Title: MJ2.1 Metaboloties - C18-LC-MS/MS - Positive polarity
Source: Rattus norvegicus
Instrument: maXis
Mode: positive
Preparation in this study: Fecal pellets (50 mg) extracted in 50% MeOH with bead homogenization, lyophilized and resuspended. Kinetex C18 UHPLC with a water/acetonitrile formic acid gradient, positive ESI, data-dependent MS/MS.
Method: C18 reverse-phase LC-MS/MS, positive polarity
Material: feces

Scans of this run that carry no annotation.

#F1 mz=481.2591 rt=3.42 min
peak_mz	RA
128.031	124
143.064	104
153.017	106
158.013	97
158.082	103
161.112	148
164.019	117
166.122	103
184.100	108
186.110	112
202.980	121
222.017	112
230.081	110
235.114	133
258.115	112
280.932	119
284.207	106
302.159	99
357.938	106
375.461	133
397.974	106
481.259	999

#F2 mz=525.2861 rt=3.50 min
peak_mz	RA
97.064	97
126.057	102
169.022	89
172.095	102
208.119	86
260.006	93
263.048	81
273.070	80
291.221	86
311.979	100
328.055	78
333.160	96
357.005	85
358.013	76
363.018	84
373.180	90
396.144	106
421.988	84
446.878	77
448.788	86
473.670	76
525.289	999

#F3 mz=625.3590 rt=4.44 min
peak_mz	RA
393.971	40
455.987	35
475.993	38
477.987	54
540.005	127
541.007	53
558.015	41
622.028	999
623.030	335

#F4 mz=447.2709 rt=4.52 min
peak_mz	RA
87.045	122
89.061	153
116.037	126
126.044	155
152.064	136
163.091	124
171.088	128
176.123	130
193.107	124
196.005	117
209.012	153
211.029	120
217.156	120
221.138	166
225.162	206
241.189	206
251.092	136
289.154	139
298.225	122
347.176	128
348.132	126
447.269	999

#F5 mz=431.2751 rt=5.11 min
peak_mz	RA
84.083	217
107.088	161
142.898	133
151.109	159
161.140	124
180.012	124
193.163	146
205.122	128
206.990	133
210.023	153
227.130	144
237.051	141
239.076	124
261.069	146
265.032	130
299.012	141
327.174	141
352.090	139
370.133	146
413.985	133
429.249	153
431.275	999

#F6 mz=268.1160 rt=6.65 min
peak_mz	RA
80.976	102
98.985	999
101.055	69
107.045	66
115.975	73
117.000	89
122.001	96
136.929	154
148.087	116
154.944	76
160.011	114
172.090	83
174.087	68
184.887	71
186.116	89
191.036	90
198.023	73
205.045	76
210.069	68
216.977	65
248.140	78
251.155	111

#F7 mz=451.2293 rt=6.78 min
peak_mz	RA
82.980	83
91.055	133
105.076	110
120.059	107
120.999	124
125.088	96
154.998	89
165.093	83
184.114	106
215.997	142
244.162	90
244.986	125
270.890	90
272.830	101
310.878	96
333.093	89
336.939	99
344.119	87
370.982	86
403.111	84
416.290	89
451.230	999

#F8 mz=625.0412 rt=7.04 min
peak_mz	RA
393.971	49
415.972	31
475.995	42
477.987	78
540.005	142
541.008	31
558.017	63
622.029	999
623.032	360

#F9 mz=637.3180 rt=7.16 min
peak_mz	RA
97.033	143
109.029	123
173.057	125
180.047	143
180.116	125
222.924	116
268.878	114
280.905	150
317.227	121
337.151	125
368.837	125
404.941	132
405.210	155
437.405	143
442.233	139
501.060	137
507.068	121
523.890	114
534.860	114
552.087	116
553.265	121
637.320	999

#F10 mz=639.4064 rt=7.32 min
peak_mz	RA
121.032	125
142.063	97
156.948	119
180.969	97
200.079	109
204.923	105
228.053	111
277.222	97
300.213	109
342.101	99
365.131	107
377.224	129
390.911	103
410.107	97
416.891	117
456.139	99
481.029	97
491.873	119
497.794	99
553.401	105
622.013	105
639.408	999

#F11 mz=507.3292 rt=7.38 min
peak_mz	RA
134.966	48
142.034	65
155.068	51
156.179	44
171.060	46
172.103	55
191.972	51
198.110	52
208.045	46
217.906	48
243.122	46
263.080	45
273.915	46
287.208	46
334.281	45
337.038	53
338.843	45
367.312	89
376.915	45
421.219	46
445.300	50
507.329	999

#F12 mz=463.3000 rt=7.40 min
peak_mz	RA
80.948	63
101.059	94
103.013	66
135.006	73
159.024	79
164.922	62
165.086	73
171.061	105
179.051	71
192.895	63
223.070	63
310.097	79
321.252	75
337.158	89
338.994	68
377.184	58
378.248	60
388.035	62
419.263	62
420.247	84
424.345	59
463.301	999

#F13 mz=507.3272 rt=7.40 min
peak_mz	RA
135.003	75
135.020	73
175.151	92
201.011	75
213.065	77
220.152	96
231.937	76
244.128	93
254.110	77
295.181	103
318.837	70
356.229	79
365.139	80
371.174	72
382.015	104
402.198	70
416.505	79
421.764	70
423.186	86
440.146	83
492.239	76
507.326	999

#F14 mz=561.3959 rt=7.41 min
peak_mz	RA
103.043	45
132.079	44
133.989	40
142.948	38
147.049	32
155.070	37
165.092	37
165.935	37
189.016	36
191.088	37
229.147	41
241.196	32
335.125	39
357.310	34
361.267	34
391.930	35
442.510	32
459.222	32
492.133	34
522.027	48
537.304	43
561.395	999

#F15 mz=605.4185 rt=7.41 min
peak_mz	RA
93.069	123
146.062	135
147.074	163
147.138	181
171.005	117
186.914	121
213.980	123
218.044	143
230.872	117
285.069	123
303.907	110
307.062	282
325.115	137
331.021	117
375.011	112
377.166	117
392.796	154
429.207	112
433.162	141
477.203	130
576.140	117
605.420	999

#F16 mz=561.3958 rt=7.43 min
peak_mz	RA
105.035	71
157.027	99
158.904	88
176.076	69
177.006	81
200.124	75
204.033	85
237.149	77
248.205	70
266.870	92
268.119	81
276.838	80
307.954	91
313.066	73
335.951	67
357.931	128
399.257	75
421.197	77
483.028	81
507.314	77
559.404	103
561.396	999

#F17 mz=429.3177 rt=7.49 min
peak_mz	RA
105.072	62
138.905	81
138.994	76
165.925	62
173.134	62
199.152	77
217.168	68
219.963	70
254.095	71
256.992	67
257.235	63
283.203	80
310.850	67
327.169	62
340.220	61
357.231	68
359.258	65
369.158	64
370.964	71
394.196	75
401.254	65
429.318	999

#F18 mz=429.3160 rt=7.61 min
peak_mz	RA
85.030	59
103.037	82
109.974	69
121.104	85
143.079	58
151.076	82
162.105	58
164.932	66
179.141	69
187.115	62
215.136	62
261.191	66
273.008	60
282.026	59
308.191	73
311.293	203
312.288	112
319.145	57
329.969	62
335.175	59
384.144	70
429.317	999

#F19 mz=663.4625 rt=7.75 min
peak_mz	RA
132.989	71
140.034	71
161.089	65
164.920	59
193.038	68
195.889	66
198.866	57
241.195	58
265.109	70
267.943	57
376.783	67
381.254	93
434.976	58
436.940	67
437.185	56
492.044	61
495.255	87
567.127	57
637.039	70
645.416	58
661.394	77
663.463	999

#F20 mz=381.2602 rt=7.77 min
peak_mz	RA
87.042	52
113.016	57
117.961	61
127.009	72
135.084	74
142.122	60
144.985	53
167.002	50
172.112	57
184.071	52
190.168	58
190.931	65
198.129	61
200.107	83
209.076	57
218.027	48
244.135	57
278.137	50
289.108	54
322.100	51
337.140	56
381.261	999

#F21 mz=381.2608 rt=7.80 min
peak_mz	RA
111.040	95
117.977	135
127.030	99
130.948	139
145.038	88
145.067	146
172.096	172
212.076	95
251.080	121
264.996	111
297.150	102
318.166	93
320.166	117
323.336	108
336.152	95
338.127	91
347.287	90
357.231	130
359.244	161
363.323	190
365.306	108
381.260	999

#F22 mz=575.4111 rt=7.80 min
peak_mz	RA
117.955	28
149.018	31
171.068	28
176.921	39
178.116	27
217.965	29
235.023	30
241.050	33
244.915	30
254.922	33
277.216	36
291.941	29
295.051	28
301.145	32
304.913	28
305.138	34
376.841	28
381.264	38
435.798	28
446.114	33
573.385	30
575.412	999

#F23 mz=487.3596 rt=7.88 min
peak_mz	RA
109.102	119
152.013	82
162.017	95
172.102	82
184.900	85
197.093	103
201.104	82
210.934	85
215.130	114
224.876	95
250.060	88
270.933	88
291.252	100
298.919	109
301.051	91
333.140	106
353.121	80
368.097	83
374.072	83
427.220	121
449.273	88
487.359	999

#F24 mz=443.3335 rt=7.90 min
peak_mz	RA
97.993	55
131.082	47
136.052	53
138.065	44
142.944	52
145.100	54
161.029	48
163.107	46
173.131	48
177.093	44
186.126	45
194.076	46
242.002	46
254.097	45
254.938	46
261.132	100
288.085	56
290.818	59
303.990	44
317.241	55
432.364	47
443.334	999

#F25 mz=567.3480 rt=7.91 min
peak_mz	RA
157.107	125
187.113	109
199.026	91
218.911	109
251.099	86
254.094	81
274.198	108
296.874	91
310.298	86
315.957	78
331.224	83
340.320	94
342.970	84
385.043	94
441.215	175
468.833	81
469.329	117
470.326	80
527.250	84
531.275	78
565.117	81
567.348	999

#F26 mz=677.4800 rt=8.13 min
peak_mz	RA
107.089	96
109.098	82
129.960	93
175.054	107
196.867	75
212.097	79
214.778	100
253.207	86
328.087	95
356.953	77
369.213	102
403.159	79
465.108	77
477.277	95
487.126	77
487.245	82
489.288	79
524.719	86
535.734	88
579.179	81
604.708	96
677.480	999

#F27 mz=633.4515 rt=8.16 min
peak_mz	RA
142.946	131
146.998	60
155.033	53
164.920	63
166.917	54
184.884	68
201.090	63
268.897	65
345.921	62
350.816	57
355.182	54
357.145	62
368.937	78
374.733	65
378.317	53
402.940	56
408.205	71
437.248	69
485.399	85
509.246	56
532.949	60
633.453	999

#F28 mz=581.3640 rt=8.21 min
peak_mz	RA
89.062	79
94.042	87
147.005	69
180.891	117
191.121	67
203.102	55
220.955	75
228.005	66
241.965	60
242.844	63
255.125	68
273.116	62
283.162	59
331.289	55
360.761	58
370.122	56
373.222	112
457.043	54
470.384	71
501.078	54
509.310	84
581.364	999

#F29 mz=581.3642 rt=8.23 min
peak_mz	RA
80.947	52
125.037	53
133.084	61
156.958	52
168.062	46
173.100	46
208.111	44
227.108	55
253.052	49
255.122	54
271.768	45
319.938	45
364.259	58
365.322	42
426.744	46
449.088	46
455.221	55
455.256	43
471.165	43
497.382	43
520.216	51
581.365	999

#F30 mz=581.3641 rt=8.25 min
peak_mz	RA
124.083	25
129.059	36
141.126	21
175.062	34
180.105	68
184.982	29
196.984	24
207.100	25
222.885	23
256.817	22
277.133	24
284.821	24
288.193	24
309.184	30
332.839	25
437.381	22
455.213	32
458.256	25
495.278	22
510.306	23
574.114	23
581.365	999

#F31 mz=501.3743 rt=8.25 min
peak_mz	RA
95.086	59
161.021	50
164.912	47
170.966	48
180.069	49
182.054	43
184.887	108
187.061	51
190.001	50
207.086	56
216.056	40
218.956	59
253.879	58
269.061	41
271.073	40
281.085	52
282.070	47
326.917	51
369.946	41
465.159	46
481.343	41
501.376	999

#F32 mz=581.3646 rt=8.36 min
peak_mz	RA
129.058	35
159.996	25
164.924	34
186.113	25
198.054	27
203.056	31
229.105	29
249.871	25
259.991	26
283.269	25
309.803	28
318.804	26
345.082	31
346.880	28
365.109	27
369.196	30
371.110	29
456.228	25
477.012	29
495.302	25
521.324	26
581.366	999

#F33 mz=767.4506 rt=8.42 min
peak_mz	RA
96.939	87
107.967	98
111.023	108
128.954	80
132.983	84
145.098	86
164.922	100
188.006	84
194.084	117
224.932	93
239.984	93
255.131	96
302.090	120
319.216	86
323.132	86
352.863	94
406.856	86
413.144	107
436.961	101
684.769	93
722.232	98
767.453	999

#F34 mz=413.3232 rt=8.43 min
peak_mz	RA
98.973	61
119.048	55
119.085	64
123.121	76
129.962	57
153.052	66
156.978	79
165.089	52
172.102	58
176.918	64
186.105	55
195.019	59
216.921	57
231.210	57
248.989	52
273.029	109
288.986	60
335.896	76
339.220	62
377.333	62
394.354	52
413.322	999

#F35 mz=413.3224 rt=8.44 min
peak_mz	RA
93.070	169
95.088	134
104.980	131
107.082	98
119.083	96
123.113	99
135.123	124
145.093	96
146.916	99
163.153	103
171.116	103
181.057	99
185.138	112
186.110	105
231.213	108
259.001	106
273.034	98
287.903	143
341.987	117
359.176	94
375.164	94
413.324	999

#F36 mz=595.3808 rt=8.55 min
peak_mz	RA
133.088	76
149.091	80
159.117	120
172.094	94
174.132	109
181.057	76
187.061	78
209.131	120
214.096	96
216.919	80
226.953	92
279.099	82
282.096	106
284.800	99
294.945	97
298.143	87
308.066	97
330.985	96
342.270	85
407.771	82
416.785	94
595.381	999

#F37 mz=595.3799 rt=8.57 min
peak_mz	RA
97.103	63
118.970	55
137.027	53
168.924	52
171.122	61
172.090	83
173.131	59
174.055	49
184.889	53
212.088	109
218.062	58
233.070	49
262.874	81
281.049	67
300.804	53
315.233	51
319.003	57
389.744	53
403.814	61
468.028	74
470.253	51
595.381	999

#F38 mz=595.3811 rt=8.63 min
peak_mz	RA
133.086	23
161.034	28
223.141	20
242.844	20
246.058	20
288.926	21
295.222	22
306.864	29
308.988	22
323.181	55
342.273	23
346.029	20
399.217	20
469.241	35
470.248	23
500.883	21
509.297	32
517.929	22
572.158	22
592.514	22
593.138	32
595.379	999

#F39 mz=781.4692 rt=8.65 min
peak_mz	RA
133.104	87
158.987	82
184.895	79
185.888	79
188.112	76
190.124	103
259.132	98
267.124	104
283.199	76
284.818	87
309.279	82
345.097	76
390.797	76
396.267	92
400.887	92
441.218	82
482.080	77
486.688	87
526.347	81
609.646	89
656.342	82
781.471	999

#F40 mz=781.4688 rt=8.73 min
peak_mz	RA
142.941	13
146.908	12
180.117	13
184.074	16
217.062	14
277.209	12
286.811	12
301.054	24
330.930	12
341.021	12
342.270	17
349.246	15
355.071	22
401.137	39
428.762	13
437.227	13
455.218	30
495.287	15
497.271	15
522.322	16
778.319	15
781.469	999

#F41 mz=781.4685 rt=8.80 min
peak_mz	RA
122.104	71
126.019	63
133.980	66
148.049	50
153.069	58
164.923	99
184.897	62
210.152	61
259.107	50
281.055	50
281.105	50
304.926	56
308.750	51
361.033	69
383.151	74
401.301	55
429.080	51
431.009	52
577.080	55
612.044	63
697.071	51
781.469	999

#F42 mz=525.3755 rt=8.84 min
peak_mz	RA
111.046	60
135.001	52
157.035	72
160.920	76
177.111	56
184.888	141
190.094	52
192.040	54
195.088	55
206.143	62
216.886	46
282.273	47
288.102	49
345.141	54
349.826	73
389.811	46
420.149	55
448.738	51
455.014	52
459.819	51
523.314	49
525.375	999

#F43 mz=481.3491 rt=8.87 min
peak_mz	RA
101.071	129
115.084	125
146.914	82
153.069	93
162.906	98
172.097	122
184.896	94
229.045	102
232.904	91
247.073	84
261.915	88
307.097	77
326.795	87
331.299	76
335.030	74
337.213	96
371.082	81
381.320	112
398.244	119
439.170	76
479.351	118
481.347	999

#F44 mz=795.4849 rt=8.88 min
peak_mz	RA
137.132	50
153.025	45
162.911	39
163.908	41
174.998	41
190.901	38
204.084	58
259.068	38
333.177	56
359.086	56
402.904	44
430.716	40
446.720	41
446.816	43
476.882	43
494.080	41
548.650	42
592.368	51
632.241	40
679.059	42
692.763	45
795.481	999

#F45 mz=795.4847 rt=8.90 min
peak_mz	RA
126.138	34
129.059	46
163.147	41
164.925	40
175.096	34
184.891	57
193.110	38
205.093	36
218.923	46
242.844	36
287.855	40
315.215	35
322.039	35
384.729	39
418.789	38
485.701	40
546.338	39
559.958	52
567.644	49
761.993	35
793.551	43
795.486	999

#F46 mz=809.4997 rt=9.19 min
peak_mz	RA
129.059	67
149.076	64
153.088	63
162.906	96
184.073	51
193.987	57
231.132	48
248.851	64
256.916	47
279.099	44
319.056	47
368.772	51
460.697	69
467.034	50
487.332	48
514.197	59
568.648	45
574.689	45
673.433	53
768.152	48
807.547	84
809.499	999

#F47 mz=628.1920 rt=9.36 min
peak_mz	RA
223.064	508
224.064	240
225.046	399
226.044	245
266.998	309
267.997	221
281.050	181
285.010	506
286.007	238
299.061	459
300.062	241
341.018	209
342.020	130
355.070	999
356.069	361
357.067	249
359.027	305
360.027	160
371.103	326
372.098	205
373.102	121
429.089	195

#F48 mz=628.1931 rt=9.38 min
peak_mz	RA
101.073	120
167.054	162
223.065	458
225.044	270
266.998	153
281.050	193
285.011	298
299.063	519
300.063	165
303.018	134
341.016	124
355.069	999
356.071	129
357.063	341
371.103	165
372.101	157
373.074	145
429.083	139
429.168	115
458.004	125
625.038	193
626.031	120

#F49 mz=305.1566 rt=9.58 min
peak_mz	RA
113.062	168
131.064	79
136.114	81
144.046	79
160.112	84
162.103	85
164.101	98
176.121	81
178.052	70
184.891	147
187.987	92
200.144	79
203.173	101
216.872	87
217.909	71
219.052	96
223.854	71
237.143	70
246.164	89
271.060	76
303.142	155
305.156	999

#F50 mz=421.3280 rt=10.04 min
peak_mz	RA
119.059	77
142.063	93
142.950	82
143.960	77
149.025	121
150.029	83
172.099	170
195.147	78
223.022	83
227.990	83
230.009	85
244.840	82
253.042	88
254.081	96
262.819	98
269.139	91
272.128	82
286.091	83
294.222	82
326.041	98
419.273	103
421.327	999

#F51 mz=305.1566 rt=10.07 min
peak_mz	RA
95.042	93
101.074	110
107.060	98
116.965	107
119.079	112
120.067	84
126.039	115
137.100	93
152.084	87
163.086	106
181.097	98
184.084	98
185.095	87
203.088	88
205.173	90
240.168	88
250.079	91
251.915	110
265.141	123
270.213	95
303.142	128
305.156	999

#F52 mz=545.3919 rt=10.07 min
peak_mz	RA
81.915	73
120.971	71
143.017	69
146.986	71
147.085	85
173.008	91
185.115	276
191.004	90
193.013	194
208.037	71
265.081	687
266.084	110
297.035	86
305.135	126
322.146	68
377.077	67
388.865	66
405.236	999
406.239	201
408.253	68
543.394	129
545.391	898

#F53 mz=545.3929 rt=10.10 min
peak_mz	RA
87.053	55
120.967	65
130.089	52
175.017	54
185.115	451
186.120	80
191.003	46
193.014	67
209.015	51
212.047	62
247.067	72
261.124	53
265.080	901
305.135	101
306.143	60
377.050	50
405.236	790
406.240	280
407.235	55
467.808	48
543.387	70
545.392	999

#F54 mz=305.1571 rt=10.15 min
peak_mz	RA
79.054	148
138.065	76
148.082	80
149.100	76
175.046	80
175.075	95
176.031	80
176.078	90
189.125	80
190.100	80
202.929	106
206.077	96
210.098	103
212.105	86
235.899	80
244.113	76
249.127	85
255.039	85
255.900	78
262.124	110
303.141	141
305.157	999

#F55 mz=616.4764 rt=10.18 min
peak_mz	RA
85.105	171
101.060	331
102.065	183
111.045	363
129.054	727
130.063	158
183.102	134
201.113	344
255.195	487
267.156	126
279.093	161
281.109	171
292.920	146
295.184	143
327.251	999
328.252	311
329.266	151
414.276	146
473.315	131
477.991	131
495.286	190
498.003	139

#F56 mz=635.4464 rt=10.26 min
peak_mz	RA
164.065	55
166.097	86
171.029	54
186.102	50
192.106	82
202.117	42
227.000	55
227.099	56
233.152	39
235.953	47
299.979	63
313.171	47
351.009	39
355.062	45
363.240	44
374.221	40
467.189	41
472.097	56
511.213	40
633.341	48
633.424	87
635.447	999

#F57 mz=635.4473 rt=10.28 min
peak_mz	RA
82.947	46
144.036	39
163.887	37
165.101	39
175.096	51
183.072	42
185.200	37
202.078	59
245.186	46
247.079	39
251.127	45
286.030	37
294.075	44
363.242	48
396.196	37
447.076	39
509.306	73
603.457	39
623.562	43
629.614	39
633.428	82
635.446	999

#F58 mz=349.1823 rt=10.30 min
peak_mz	RA
99.080	78
146.108	158
150.068	89
162.088	89
162.146	139
182.086	87
203.054	116
208.924	101
215.127	114
235.099	85
237.146	93
246.033	114
254.141	97
263.105	80
265.106	167
266.111	99
287.053	97
306.045	89
311.088	80
330.084	133
347.168	108
349.184	999

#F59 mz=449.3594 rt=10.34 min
peak_mz	RA
138.058	63
143.083	126
155.070	68
166.127	74
170.099	59
170.161	59
171.026	61
207.034	56
214.050	54
243.129	75
258.151	58
265.119	62
280.153	60
285.069	60
329.204	66
375.172	54
377.015	66
428.347	62
435.283	61
442.890	64
447.303	104
449.359	999

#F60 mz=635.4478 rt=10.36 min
peak_mz	RA
111.045	15
133.090	13
148.049	15
165.119	11
170.029	17
244.082	13
247.206	13
264.899	12
295.183	13
363.247	11
381.681	12
386.790	12
404.106	15
406.255	11
455.273	12
509.308	38
510.300	23
610.166	14
612.191	13
633.427	25
633.466	13
635.447	999
